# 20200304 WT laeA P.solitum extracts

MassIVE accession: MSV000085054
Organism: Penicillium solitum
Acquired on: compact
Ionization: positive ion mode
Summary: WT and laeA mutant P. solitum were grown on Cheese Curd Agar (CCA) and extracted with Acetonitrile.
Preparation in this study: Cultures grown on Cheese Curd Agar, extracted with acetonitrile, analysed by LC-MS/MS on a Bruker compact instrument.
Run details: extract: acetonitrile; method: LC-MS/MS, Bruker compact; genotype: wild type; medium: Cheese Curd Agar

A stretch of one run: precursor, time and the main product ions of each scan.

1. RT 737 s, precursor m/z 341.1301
97.9701   34, 116.9715   54, 118.9714   28, 125.9859   27, 126.9663   100, 127.9898   47, 128.9648   30, 139.9999   31, 152.9950   30, 158.9952   29, 159.9735   30, 174.9899   62, 184.9774   28, 185.0135   29

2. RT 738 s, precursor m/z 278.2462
95.0500   11, 95.0867   100, 97.1026   15, 105.0686   20, 107.0835   14, 109.1000   21, 114.0907   11, 119.0852   19, 121.0288   12, 121.1038   23, 126.0859   12, 128.1116   10, 133.0978   17, 149.0239   74

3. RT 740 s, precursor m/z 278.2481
95.0845   100, 96.0920   15, 97.0635   13, 97.1011   25, 105.0708   16, 107.0839   29, 109.1023   43, 113.9646   14, 119.0929   13, 121.0257   11, 121.1031   17, 123.1170   23, 133.1072   14, 149.0234   61

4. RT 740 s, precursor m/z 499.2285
171.0115   7, 189.0116   7, 301.1382   18, 313.1046   11, 313.1411   7, 369.0926   6, 387.1174   8, 401.8210   6, 408.8082   7, 425.2336   100, 426.2291   32, 426.2838   6, 481.2179   27, 482.2164   7

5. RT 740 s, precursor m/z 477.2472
109.0658   12, 125.0963   45, 149.0242   100, 150.0234   26, 153.0916   32, 163.0700   10, 165.1659   14, 181.0846   56, 182.0826   19, 197.0955   11, 199.1010   11, 213.1255   10, 248.0862   11, 475.3312   17

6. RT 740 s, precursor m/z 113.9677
99.9461   27, 100.9581   100, 100.9925   14, 101.9479   16, 103.0181   19, 103.9427   36, 103.9631   15, 104.9567   16, 105.9457   17, 108.9604   23, 109.9378   27, 111.9412   17

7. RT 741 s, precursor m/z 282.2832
95.0866   100, 97.0652   33, 97.1012   32, 100.0809   42, 105.0780   20, 107.0849   32, 109.1007   60, 116.9706   19, 119.0891   28, 121.0989   18, 125.0980   19, 130.0000   17, 133.0976   17, 135.1279   16

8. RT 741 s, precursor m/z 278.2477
95.0855   100, 95.1043   17, 97.0986   24, 105.0707   16, 109.1006   61, 116.9611   11, 119.0853   13, 121.1009   22, 131.0848   18, 133.1040   12, 135.1436   12, 147.1150   19, 149.0225   84, 154.9555   14

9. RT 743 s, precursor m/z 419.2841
113.0972   27, 114.1084   33, 135.0784   26, 143.1097   33, 149.0285   93, 280.9488   28, 284.2972   100, 285.3186   35, 312.2944   72, 315.1723   27, 337.2113   27, 349.1548   34, 353.1980   28, 417.2980   53

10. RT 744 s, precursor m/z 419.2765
111.0828   10, 133.1067   11, 133.1275   10, 149.0223   33, 165.0142   11, 212.0194   9, 222.9852   12, 225.8704   10, 238.0040   10, 284.2963   14, 293.1379   9, 417.2919   12, 417.3604   9, 419.2773   100

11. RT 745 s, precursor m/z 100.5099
94.9405   48, 98.9591   100

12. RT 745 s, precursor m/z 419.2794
113.0560   9, 113.0692   9, 127.1104   13, 130.9627   11, 149.0305   13, 165.0206   25, 247.1082   8, 290.1339   9, 293.1282   12, 333.3422   9, 350.1747   8, 357.1583   10, 417.2765   11, 419.2765   100

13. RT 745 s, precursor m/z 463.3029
113.0637   6, 185.0097   4, 185.1195   6, 225.0418   5, 236.9874   5, 276.0149   6, 281.0642   9, 308.9611   6, 338.7021   5, 341.0179   5, 367.8607   7, 383.3166   5, 391.2158   8, 463.3049   100

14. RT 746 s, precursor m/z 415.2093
116.0676   18, 119.0842   100, 155.0630   26, 178.9748   18, 193.9804   14, 202.0347   19, 223.0306   17, 250.0682   13, 272.1016   15, 297.2783   20, 303.0895   54, 311.2884   14, 413.3050   15, 415.2070   39

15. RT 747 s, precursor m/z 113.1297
96.0074   18, 97.0118   26, 97.9529   27, 98.9599   100, 99.9452   26, 100.9563   55, 101.9517   33, 102.9499   20, 103.9479   38, 104.9442   20, 105.0169   15, 105.9406   42, 107.9412   28

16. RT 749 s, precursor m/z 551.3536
159.0764   4, 194.0320   4, 210.1158   5, 251.2118   4, 268.0760   5, 292.0412   3, 294.7914   3, 303.8399   4, 366.2284   5, 393.0349   4, 425.9641   3, 433.8393   4, 459.1805   3, 551.3553   100

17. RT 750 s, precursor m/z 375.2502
95.0891   60, 114.0843   51, 115.9619   99, 119.0843   85, 127.0325   53, 187.1505   55, 193.0079   61, 216.1233   54, 224.9476   63, 284.2736   62, 284.8466   48, 330.2424   73, 337.1321   49, 373.2606   100

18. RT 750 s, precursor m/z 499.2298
189.0141   15, 301.0599   7, 301.1428   18, 302.1379   6, 302.1736   7, 313.1237   7, 359.0021   7, 366.2067   12, 369.1018   10, 397.0697   6, 408.0975   6, 425.2275   100, 426.2456   20, 481.2530   16

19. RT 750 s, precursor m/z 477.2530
109.1045   8, 121.0624   14, 125.0926   7, 135.0765   12, 149.0225   100, 150.0240   18, 151.0263   8, 153.0860   11, 163.0726   11, 181.0860   31, 184.9537   8, 373.9960   5, 375.1840   7, 411.1342   6

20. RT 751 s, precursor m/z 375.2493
98.0366   5, 107.0827   4, 118.9699   4, 123.0095   5, 174.1006   6, 191.9928   4, 209.8774   4, 227.0411   4, 237.1355   4, 249.1018   11, 253.2704   5, 343.7586   4, 373.2475   7, 375.2476   100

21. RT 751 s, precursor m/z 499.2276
95.0818   23, 159.0896   16, 181.0653   16, 243.0798   16, 275.1259   16, 301.1467   48, 313.1018   19, 425.2354   100, 426.2317   77, 440.6818   16, 481.2181   30, 482.2240   20, 482.2698   18, 497.3201   17

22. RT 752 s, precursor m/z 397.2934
109.0713   14, 111.1165   16, 113.9686   23, 119.0889   15, 121.0658   100, 133.9234   20, 142.0020   17, 156.0398   15, 212.0558   21, 212.2368   15, 271.1455   14, 273.0666   18, 324.3237   15, 337.1830   23

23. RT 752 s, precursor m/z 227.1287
97.9705   59, 100.9311   33, 102.0894   29, 105.0141   21, 113.9653   32, 116.1063   25, 116.9728   59, 117.9801   59, 118.9429   31, 126.9677   100, 127.9757   37, 128.9419   44, 131.9715   21, 145.9259   27

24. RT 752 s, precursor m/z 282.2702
95.0855   78, 97.0662   29, 97.1010   100, 100.0766   52, 109.1019   37, 111.1153   46, 114.0923   42, 121.1001   51, 128.1054   34, 135.1177   39, 149.1303   44, 163.1467   31, 247.2448   41, 265.2521   35

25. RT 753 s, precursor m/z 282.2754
95.0860   100, 97.0645   26, 97.1042   43, 100.0728   21, 101.0950   14, 107.0850   52, 109.1002   46, 111.0785   36, 111.1185   22, 121.0990   49, 122.1041   13, 128.1077   14, 135.1146   36, 150.1385   11

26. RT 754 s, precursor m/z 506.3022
173.9981   40, 224.0481   38, 237.0565   42, 238.0613   100, 251.0692   75, 252.0766   43, 255.0686   35, 269.0822   34, 270.0915   30, 278.0913   36, 280.1122   93, 281.1203   78, 298.1239   36, 299.1311   70

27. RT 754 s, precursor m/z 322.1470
130.9983   48, 155.0158   44, 164.9973   45, 165.0301   56, 184.9842   84, 199.0179   51, 238.0692   44, 277.0888   47, 279.1066   100, 280.1173   68, 281.1211   51, 297.1186   50, 298.1314   51, 299.1306   65

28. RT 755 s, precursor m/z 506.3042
173.9961   23, 184.0132   21, 237.0585   22, 237.2197   22, 238.0667   42, 251.0721   58, 254.2464   36, 255.0663   25, 256.0712   20, 269.0851   53, 278.0990   27, 280.1126   100, 281.1187   69, 299.1294   70

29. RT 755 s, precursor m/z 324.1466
130.9998   82, 140.9986   54, 142.9962   62, 151.0190   72, 152.9942   53, 153.0188   74, 165.0375   56, 170.9953   64, 174.9883   52, 185.0065   81, 189.0062   100, 277.0942   56, 279.1049   90, 281.1224   60

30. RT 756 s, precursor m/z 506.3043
159.9806   25, 224.0472   28, 237.0592   40, 237.2173   41, 238.0659   100, 251.0723   74, 252.0821   43, 254.2468   76, 255.0666   72, 269.0866   70, 278.1049   46, 280.1121   83, 281.1218   80, 299.1382   39

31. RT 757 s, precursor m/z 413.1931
95.0816   17, 119.0810   36, 153.0520   31, 165.0887   25, 172.0490   19, 181.0166   21, 198.0376   18, 243.0491   18, 280.3200   17, 301.0690   100, 302.0744   30, 303.0813   16, 326.1976   16, 352.1644   20

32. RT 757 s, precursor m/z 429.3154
116.0533   3, 121.0984   3, 169.0862   4, 189.0105   5, 309.2884   3, 311.2953   43, 312.2983   11, 317.0980   6, 351.1815   3, 352.1773   3, 353.1754   5, 371.1897   5, 372.1813   3, 429.3189   100

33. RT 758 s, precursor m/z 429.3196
119.0927   4, 121.1004   3, 149.1388   3, 151.0687   4, 153.9946   3, 169.0813   5, 170.0838   3, 311.2948   40, 312.2939   12, 317.1012   13, 317.1390   3, 353.1740   6, 371.1875   4, 429.3185   100

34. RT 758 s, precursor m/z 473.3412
117.9583   3, 123.1166   4, 166.0079   3, 171.0989   2, 200.9928   3, 259.9291   2, 278.0687   3, 284.1436   3, 295.3319   2, 310.1780   3, 316.1629   3, 328.9749   3, 346.1461   3, 473.3413   100

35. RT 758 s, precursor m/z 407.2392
111.0808   10, 129.0890   6, 149.0229   100, 150.0260   9, 280.1105   5, 333.1517   8, 405.2621   13

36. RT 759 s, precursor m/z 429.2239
185.1148   3, 203.1324   1, 311.2899   3, 311.3290   1, 317.0964   4, 353.1874   1, 355.1894   1, 357.1529   1, 371.1947   3, 373.1587   3, 423.2005   1, 427.2495   3, 427.3078   1, 429.2245   100

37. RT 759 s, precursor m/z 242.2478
97.9684   22, 113.9623   35, 114.9627   19, 115.9676   21, 116.9658   68, 117.9597   25, 126.9685   21, 132.9633   25, 146.9753   35, 157.9858   20, 159.9864   17, 164.9836   100, 174.9787   18, 187.9991   26

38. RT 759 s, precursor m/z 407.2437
113.0621   5, 129.0918   9, 149.0240   100, 150.0182   5, 168.9925   7, 205.0256   8, 225.0625   6, 238.0685   6, 239.1126   5, 245.2310   6, 297.8454   5, 333.1458   10, 334.1515   7, 405.2654   32

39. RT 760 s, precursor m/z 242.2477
95.0849   21, 97.9679   22, 98.9536   24, 102.0909   28, 113.9619   24, 115.9631   29, 116.9646   68, 128.9635   22, 145.9675   21, 146.9730   42, 158.9819   27, 164.9847   100, 174.9812   22, 188.0029   27

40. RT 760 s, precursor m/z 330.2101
95.0856   54, 96.0917   28, 109.1099   28, 146.9732   49, 164.9848   100, 221.0091   29, 238.0208   41, 239.0187   31, 282.1442   37, 283.1309   56, 285.2476   66, 301.1456   35, 303.1516   27, 319.1580   68

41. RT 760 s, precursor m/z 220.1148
95.0849   15, 97.9690   19, 102.9479   19, 113.9626   37, 115.9658   22, 116.9647   46, 128.9649   18, 145.9711   14, 146.9754   41, 157.9870   15, 163.9865   25, 164.9838   100, 174.9776   23, 187.9991   75

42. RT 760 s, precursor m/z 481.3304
95.0860   14, 97.0997   12, 211.2054   100, 283.1338   15, 285.2419   88, 286.2537   17, 301.1416   13, 357.1761   22, 375.1863   32, 377.1841   17, 431.2064   13, 433.2081   12, 449.2327   12, 451.2172   17

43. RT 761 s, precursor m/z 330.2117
95.0876   54, 109.1001   23, 146.9724   77, 152.0632   24, 163.9868   31, 164.9854   100, 174.9862   24, 221.0064   34, 239.0206   26, 283.1318   41, 285.2424   47, 285.2696   53, 301.1491   40, 319.1696   40

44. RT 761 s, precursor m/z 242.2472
97.9683   24, 98.9581   20, 100.9669   25, 113.9631   35, 115.9633   21, 116.9648   64, 126.9641   25, 128.9620   18, 145.9738   22, 146.9743   38, 163.9877   19, 164.9828   100, 166.9860   21, 174.9828   24

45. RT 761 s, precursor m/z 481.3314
109.1009   17, 211.2029   69, 229.2153   14, 285.2397   100, 286.2425   25, 301.1432   17, 319.1476   14, 353.1809   17, 357.1672   24, 371.1987   15, 373.1841   19, 375.1870   47, 376.1953   15, 431.2163   14

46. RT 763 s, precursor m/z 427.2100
139.1105   16, 167.0674   50, 169.0818   10, 171.0017   15, 189.0200   16, 299.0969   11, 311.2927   40, 315.0818   100, 316.0838   18, 317.1062   10, 353.1781   10, 371.1922   14, 388.0735   13, 427.2070   37

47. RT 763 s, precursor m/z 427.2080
139.1148   7, 167.0682   89, 301.1512   10, 311.2940   15, 312.3090   8, 315.0834   100, 316.0848   27, 317.0995   11, 326.7987   5, 352.1982   5, 370.1903   8, 371.1791   8, 388.0772   7, 427.2089   52

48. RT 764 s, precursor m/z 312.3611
95.0131   4, 95.0860   12, 107.0911   6, 111.0767   5, 113.9608   8, 113.9865   5, 115.9796   4, 137.1304   4, 141.9783   4, 142.1196   4, 181.0100   5, 217.8672   6, 285.9779   5, 312.3623   100

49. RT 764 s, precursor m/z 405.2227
99.0809   38, 100.0804   10, 107.0844   16, 109.0659   10, 125.0979   40, 127.0750   44, 128.0774   14, 141.1165   10, 149.0217   100, 150.0233   25, 168.0258   11, 212.0287   9, 284.2709   11, 332.1281   10

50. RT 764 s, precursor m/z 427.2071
95.0874   10, 121.0996   9, 167.0677   90, 185.1093   11, 189.0135   9, 224.9138   7, 285.1730   8, 299.1036   8, 309.2754   9, 311.2942   23, 315.0835   100, 316.0875   22, 317.1020   14, 353.1751   8

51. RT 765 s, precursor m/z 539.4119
133.0930   19, 161.1311   8, 169.1962   16, 177.1087   9, 215.0573   9, 223.0585   15, 281.0536   14, 282.0603   14, 299.0619   9, 300.0660   8, 355.0674   13, 371.2008   8, 388.0807   9, 537.3378   100

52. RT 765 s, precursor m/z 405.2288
99.0770   35, 107.0869   28, 125.1021   31, 127.0773   42, 149.0226   100, 150.0222   30, 184.0558   10, 192.9781   10, 197.0072   13, 252.1189   13, 293.1564   11, 297.0906   14, 337.1394   12, 348.0643   12

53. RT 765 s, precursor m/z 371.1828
111.0466   17, 145.1028   16, 149.0243   37, 194.0489   15, 214.0933   17, 237.1005   21, 259.0610   80, 260.0608   17, 265.9503   17, 266.8849   15, 285.0104   15, 324.3214   100, 325.3697   18, 371.1868   18

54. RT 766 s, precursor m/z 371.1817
111.0402   32, 119.0880   9, 121.0668   6, 125.9784   7, 171.0056   11, 235.8729   10, 259.0570   100, 266.9981   11, 283.2704   16, 285.0043   6, 324.3307   35, 325.3320   10, 369.4248   7, 371.1804   38

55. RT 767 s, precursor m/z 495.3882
97.1019   6, 99.1193   10, 117.0937   8, 133.0863   18, 149.0228   10, 177.1140   12, 194.1508   7, 241.2044   6, 316.1689   6, 341.0362   7, 354.9831   7, 403.9363   7, 475.3712   7, 493.3144   100

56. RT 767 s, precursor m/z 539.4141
97.1013   12, 133.0855   36, 223.0812   15, 225.0568   11, 281.0527   17, 285.0185   8, 286.0120   8, 299.0558   15, 355.0698   13, 375.8467   8, 418.9645   8, 430.0867   9, 537.3357   100, 537.4108   12

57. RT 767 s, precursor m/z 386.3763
95.0839   24, 116.0511   36, 175.0029   18, 184.0225   26, 207.0333   25, 223.0643   28, 225.0376   31, 225.0707   20, 294.3239   100, 295.3169   21, 295.3396   22, 299.0662   21, 344.1492   34, 386.3800   51

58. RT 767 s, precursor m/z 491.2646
123.0423   15, 125.0944   24, 130.0031   12, 131.0915   17, 149.0222   100, 149.0940   14, 167.1048   25, 169.1222   12, 173.8826   11, 177.0909   14, 195.0985   36, 196.1050   12, 239.0390   11, 489.3494   19

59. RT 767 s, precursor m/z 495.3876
95.0946   8, 109.0989   10, 119.0960   9, 133.0845   80, 149.0305   13, 189.0154   9, 220.8929   9, 313.0107   13, 343.2363   10, 359.4432   10, 409.2697   10, 433.3137   11, 488.2859   9, 493.3137   100

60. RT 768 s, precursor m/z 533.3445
165.0854   11, 250.1754   9, 252.9017   9, 254.2409   13, 318.2390   11, 342.1577   9, 403.3834   15, 434.1393   9, 442.7625   10, 469.1362   9, 489.2986   11, 500.8953   12, 531.3782   18, 533.3413   100

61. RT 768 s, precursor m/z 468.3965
99.1178   33, 113.0988   13, 113.1302   15, 127.1493   17, 133.0041   15, 133.0863   100, 149.0304   13, 170.1138   23, 171.1302   13, 177.1202   14, 178.1144   15, 207.0997   42, 217.9492   12, 355.1265   22

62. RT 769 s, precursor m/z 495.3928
97.1076   6, 113.1331   6, 133.0844   20, 134.0901   6, 149.0219   7, 219.0269   5, 230.0757   5, 276.9863   6, 329.3904   5, 381.9082   5, 384.1364   7, 388.8854   7, 448.1439   6, 493.3080   100

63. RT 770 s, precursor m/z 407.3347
124.0381   18, 133.0861   16, 138.9852   14, 149.0203   24, 159.9668   15, 162.9882   15, 168.0286   67, 171.9679   11, 182.9608   11, 313.9543   10, 319.1833   11, 347.1978   10, 405.2608   100, 405.3127   14

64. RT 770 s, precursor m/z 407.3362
95.0891   17, 100.9450   14, 105.0368   17, 133.0886   31, 149.0240   57, 152.9772   16, 168.0302   25, 168.0776   23, 168.1429   16, 169.0309   16, 239.1395   17, 287.0133   16, 350.9986   16, 405.2677   100

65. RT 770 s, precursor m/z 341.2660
95.0858   14, 109.0977   11, 119.0500   14, 121.0993   15, 135.0801   13, 139.1229   15, 152.0731   16, 191.0499   11, 199.0025   12, 207.0202   13, 212.8802   15, 228.9092   13, 237.1185   13, 341.2649   100

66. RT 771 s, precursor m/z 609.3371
169.0266   5, 264.1158   5, 266.1379   4, 318.2485   6, 319.2395   6, 341.2588   5, 358.1800   5, 367.1663   5, 427.0940   5, 445.5322   5, 511.5617   5, 606.4287   26, 607.4370   14, 609.3369   100

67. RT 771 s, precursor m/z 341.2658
97.0694   7, 115.9724   6, 167.0117   8, 172.0027   7, 182.0183   8, 186.9805   6, 209.0815   7, 228.9694   6, 238.9775   7, 241.0348   15, 259.0528   10, 275.0662   6, 277.0563   7, 341.2635   100

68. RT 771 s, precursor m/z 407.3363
111.1179   15, 133.0829   17, 149.0240   29, 149.0431   22, 168.0270   22, 183.0034   16, 226.0596   15, 239.0369   72, 257.0459   47, 275.0541   30, 275.0668   32, 292.0803   24, 295.0620   16, 405.2638   100

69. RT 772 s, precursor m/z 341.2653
139.0105   5, 141.0180   5, 158.9940   7, 176.9886   4, 182.0130   6, 184.9856   14, 185.0079   4, 193.0468   5, 240.0349   5, 241.0363   9, 243.0331   5, 259.0439   17, 275.0757   5, 341.2654   100

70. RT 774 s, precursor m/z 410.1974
152.9995   32, 174.9890   24, 176.9993   27, 185.0254   22, 201.0176   27, 238.0392   29, 239.0394   55, 241.0430   26, 256.0494   23, 257.0455   75, 259.0485   37, 274.0619   39, 275.0559   100, 293.0741   29

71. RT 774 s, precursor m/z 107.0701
95.9381   5, 95.9492   5, 96.0078   10, 97.9503   5, 98.9507   19, 99.9482   100, 100.9423   10, 104.0038   4

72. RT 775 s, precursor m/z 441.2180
171.0088   20, 179.0642   18, 181.0833   54, 182.0943   16, 183.0988   42, 189.0126   55, 311.2914   28, 313.1054   16, 317.1362   22, 329.0998   100, 330.1038   25, 331.1157   82, 332.1079   16, 441.2171   61

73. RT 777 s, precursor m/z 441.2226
125.0941   6, 163.0709   12, 167.1167   18, 171.0075   7, 181.0835   91, 182.0862   10, 183.0983   13, 189.0183   18, 301.1471   14, 311.2992   8, 327.0883   9, 329.0975   100, 330.0998   23, 331.1113   38

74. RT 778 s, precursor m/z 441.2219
167.0996   21, 171.0031   7, 181.0822   100, 183.1008   20, 189.0176   24, 205.0101   14, 284.1405   10, 311.2908   6, 313.1065   13, 317.1336   10, 329.0998   100, 330.1020   27, 331.1189   21, 441.2235   91

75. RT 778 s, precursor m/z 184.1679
96.9413   24, 97.9695   98, 98.9636   37, 99.9348   15, 113.9621   32, 114.9437   18, 115.9823   14, 116.9711   100, 117.9804   17, 118.9441   29, 118.9675   27, 126.9657   90, 127.9742   16, 128.9408   13

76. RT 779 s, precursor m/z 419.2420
95.0839   28, 113.0957   13, 129.0190   47, 137.0194   19, 141.0909   23, 142.0903   13, 149.0227   100, 150.0238   15, 163.9967   16, 165.0167   90, 166.0205   14, 182.9504   20, 185.0838   20, 235.9559   14

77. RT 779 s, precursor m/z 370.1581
134.1006   23, 155.0177   18, 156.0120   16, 156.9827   17, 169.0238   25, 225.0849   16, 283.2613   17, 324.3268   100, 324.3835   16, 325.3290   20, 332.1763   16, 333.1867   20, 351.1942   21, 352.2033   22

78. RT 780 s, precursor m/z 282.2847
95.0858   100, 96.0919   11, 97.0649   17, 97.1010   25, 98.0976   10, 100.0766   12, 105.0700   24, 107.0858   29, 109.1009   38, 111.0806   13, 119.0869   11, 121.0993   19, 123.1188   16, 133.1008   18

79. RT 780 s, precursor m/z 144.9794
103.9570   24, 105.9510   9, 108.9572   12, 118.9671   14, 121.9669   100, 123.9611   43, 124.0155   10, 126.9655   13, 128.9745   16, 130.9654   9, 130.9916   17, 131.9607   61, 132.9673   11, 133.9588   35

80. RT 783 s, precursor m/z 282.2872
95.0861   100, 96.0894   11, 97.0647   16, 97.1014   31, 100.0759   11, 105.0702   15, 107.0865   31, 109.1011   60, 114.0895   13, 119.0851   19, 121.1024   13, 123.1167   11, 133.1004   12, 147.1156   14

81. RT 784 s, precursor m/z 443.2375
171.0025   11, 183.0984   10, 189.0197   23, 205.0193   8, 259.0583   49, 301.1376   33, 302.1454   7, 311.3028   9, 329.1024   8, 331.1180   19, 332.1176   8, 371.1835   100, 372.1851   20, 443.2436   23

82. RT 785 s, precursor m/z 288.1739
101.0595   6, 114.9683   7, 118.8959   9, 118.9264   8, 119.9765   7, 155.9930   6, 158.0943   7, 162.9055   9, 170.1077   7, 196.1152   100, 197.1161   18, 225.0108   7, 225.9485   6, 288.1777   38

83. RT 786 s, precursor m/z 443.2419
143.1096   18, 167.1028   15, 183.0930   18, 189.0161   49, 205.0122   19, 259.0554   99, 301.1473   47, 317.1374   18, 331.1169   57, 332.1185   26, 371.1874   100, 372.1872   28, 441.2227   13, 443.2433   86

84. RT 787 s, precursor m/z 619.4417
133.0938   6, 139.1059   4, 147.0809   4, 177.1108   4, 187.1132   4, 212.0406   4, 267.0008   4, 277.2221   6, 320.2521   10, 335.1644   4, 337.1013   4, 341.2534   4, 518.2677   4, 619.4393   100

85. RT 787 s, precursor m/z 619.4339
135.0851   8, 166.1012   6, 184.0281   6, 187.1707   5, 233.1889   10, 277.2223   6, 318.2342   7, 338.3497   6, 343.2102   5, 366.2199   5, 370.1960   5, 384.9406   5, 591.4171   6, 619.4415   100

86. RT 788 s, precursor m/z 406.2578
122.0632   11, 124.0394   33, 129.0172   15, 133.0831   10, 133.1010   9, 138.0035   10, 139.0016   11, 149.0200   12, 165.0220   11, 168.0291   100, 169.0220   13, 210.0333   10, 257.1631   12, 340.1973   16

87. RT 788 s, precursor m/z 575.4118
115.9612   4, 117.0881   4, 133.0860   7, 163.0137   4, 196.9418   4, 233.1949   4, 277.2225   6, 297.2410   8, 313.0718   5, 324.2417   4, 573.2975   4, 573.4334   5, 573.4702   5, 575.4083   100

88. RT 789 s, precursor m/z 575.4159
121.0672   8, 133.0878   8, 244.0944   5, 298.1632   5, 318.2492   5, 327.7302   6, 368.8078   5, 411.4395   5, 414.8186   5, 425.7113   5, 447.2736   5, 497.1959   5, 510.9527   5, 575.4162   100

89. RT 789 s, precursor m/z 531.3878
114.0973   4, 121.0660   5, 135.9792   4, 146.0228   4, 221.9865   4, 233.1850   5, 234.8997   3, 277.0402   3, 277.2141   5, 287.8245   3, 355.2332   3, 378.1147   3, 528.0552   3, 531.3871   100

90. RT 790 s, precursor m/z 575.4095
133.0881   7, 174.1122   6, 225.0109   5, 251.1481   5, 275.0605   5, 287.9412   5, 335.2431   6, 349.2951   8, 369.7815   6, 380.2876   6, 411.0716   5, 513.6627   5, 573.4254   5, 575.4173   100

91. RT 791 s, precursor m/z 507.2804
101.0580   71, 111.0570   35, 125.9757   33, 130.9970   33, 179.0164   34, 210.0942   34, 217.1688   43, 266.9832   33, 273.1164   36, 331.9511   34, 353.8080   42, 359.1844   100, 370.1689   39, 505.3302   73
